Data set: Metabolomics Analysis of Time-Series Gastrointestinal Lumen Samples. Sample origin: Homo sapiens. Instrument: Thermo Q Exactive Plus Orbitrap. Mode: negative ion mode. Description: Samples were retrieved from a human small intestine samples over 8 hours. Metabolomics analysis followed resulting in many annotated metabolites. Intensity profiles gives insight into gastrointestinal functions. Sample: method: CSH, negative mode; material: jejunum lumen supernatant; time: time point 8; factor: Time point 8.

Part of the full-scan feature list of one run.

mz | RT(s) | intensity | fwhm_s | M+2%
233.9229 | 137 | 1.5e5 | 2 | -
262.0197 | 137 | 1.4e5 | 4 | -
246.9800 | 137 | 1.4e5 | 2 | -
116.9708 | 137 | 1.3e5 | 2 | -
691.3675 | 137 | 3.7e5 | 3 | -
335.0759 | 137 | 3.3e5 | 4 | -
116.9268 | 137 | 1.8e5 | 2 | -
144.9730 | 137 | 1.3e5 | 4 | -
212.1280 | 138 | 1.4e6 | 6 | -
156.9416 | 138 | 2.7e5 | 5 | -
135.0342 | 138 | 2.1e5 | 11 | -
176.9477 | 138 | 5.9e5 | 5 | -
156.9958 | 138 | 2.5e5 | 1 | -
354.2178 | 139 | 1.2e6 | 7 | -
419.2375 | 139 | 1.1e6 | 7 | -
313.1906 | 139 | 6.2e5 | 2 | -
293.1742 | 139 | 4.7e5 | 2 | -
429.1960 | 139 | 9.7e5 | 3 | -
127.8703 | 141 | 1.1e6 | 2 | -
455.3510 | 143 | 9.8e5 | 2 | -
156.0108 | 143 | 7.8e5 | 10 | -
413.2207 | 143 | 4.0e5 | 3 | -
140.9997 | 143 | 7.5e5 | 5 | -
379.2416 | 143 | 4.4e5 | 2 | -
387.2735 | 144 | 7.6e5 | 3 | -
378.2483 | 144 | 3.8e5 | 2 | -
331.2659 | 144 | 6.7e5 | 7 | -
429.1963 | 144 | 5.9e5 | 4 | -
283.2629 | 144 | 4.8e5 | 7 | -
173.9559 | 144 | 4.5e5 | 7 | -
137.0257 | 144 | 3.1e5 | 1 | -
212.9260 | 144 | 2.8e5 | 2 | -
155.0001 | 145 | 3.4e5 | 7 | -
212.0924 | 145 | 3.2e5 | 6 | -
389.2450 | 145 | 1.9e5 | 5 | -
198.0579 | 145 | 1.9e5 | 7 | -
178.9435 | 145 | 1.5e5 | 2 | -
137.0258 | 146 | 3.9e5 | 5 | -
234.9744 | 146 | 2.5e5 | 7 | -
414.8859 | 146 | 1.3e5 | 4 | -
209.9331 | 146 | 1.3e5 | 4 | -
212.0550 | 146 | 3.1e5 | 7 | -
254.9598 | 146 | 3.0e5 | 5 | -
234.9195 | 146 | 2.5e5 | 6 | -
135.0342 | 146 | 2.0e5 | 4 | -
311.1674 | 146 | 1.7e5 | 5 | -
220.0189 | 146 | 1.6e5 | 5 | -
202.9443 | 146 | 1.5e5 | 4 | -
143.1061 | 146 | 1.4e5 | 7 | -
232.9234 | 147 | 1.1e6 | 6 | -
184.0419 | 147 | 2.8e5 | 7 | -
142.9772 | 147 | 2.7e5 | 5 | -
156.9419 | 147 | 2.7e5 | 6 | -
155.9453 | 147 | 2.3e5 | 6 | -
310.9009 | 147 | 1.9e5 | 5 | -
208.9333 | 147 | 1.0e6 | 6 | -
210.9303 | 147 | 4.8e5 | 5 | -
215.0033 | 147 | 3.4e5 | 5 | -
335.0761 | 147 | 3.3e5 | 6 | -
691.3683 | 147 | 2.3e5 | 4 | -
293.2478 | 147 | 2.1e5 | 2 | -
166.0313 | 147 | 1.7e5 | 7 | -
292.9448 | 147 | 1.5e5 | 4 | -
246.9800 | 147 | 1.4e5 | 3 | -
505.3735 | 147 | 1.3e5 | 4 | -
286.9106 | 147 | 5.2e5 | 4 | -
292.8902 | 147 | 2.6e5 | 4 | -
116.9708 | 147 | 2.3e5 | 4 | -
244.0634 | 147 | 2.1e5 | 7 | -
210.0582 | 147 | 1.7e5 | 7 | -
116.9269 | 147 | 1.6e5 | 3 | -
445.2198 | 147 | 1.4e5 | 4 | -
299.0050 | 147 | 1.2e5 | 3 | -
232.9780 | 148 | 3.1e5 | 6 | -
314.9264 | 148 | 2.8e5 | 5 | -
124.9667 | 148 | 1.5e5 | 4 | -
262.0199 | 148 | 1.4e5 | 5 | -
211.2262 | 148 | 1.3e5 | 3 | -
212.0151 | 148 | 1.3e6 | 9 | -
174.9522 | 148 | 7.0e5 | 8 | -
126.9996 | 148 | 3.2e5 | 7 | -
205.1583 | 148 | 2.7e5 | 8 | -
288.9076 | 148 | 2.4e5 | 5 | -
233.9228 | 148 | 2.1e5 | 4 | -
144.9730 | 148 | 1.5e5 | 2 | -
374.8931 | 148 | 1.4e5 | 4 | -
469.2639 | 149 | 2.0e5 | 5 | -
396.9292 | 149 | 1.3e5 | 4 | -
212.1282 | 149 | 1.3e6 | 3 | -
369.2389 | 149 | 5.1e5 | 8 | -
163.1112 | 149 | 1.5e5 | 6 | -
439.3051 | 149 | 1.5e5 | 1 | -
148.1115 | 149 | 1.5e5 | 3 | -
158.9738 | 150 | 8.3e5 | 9 | -
140.9997 | 150 | 7.4e5 | 5 | -
280.2352 | 150 | 3.0e5 | 6 | -
463.3264 | 150 | 2.3e5 | 3 | -
135.0342 | 150 | 1.9e5 | 2 | -
455.2120 | 150 | 8.0e5 | 3 | -
445.2529 | 150 | 7.1e5 | 2 | -
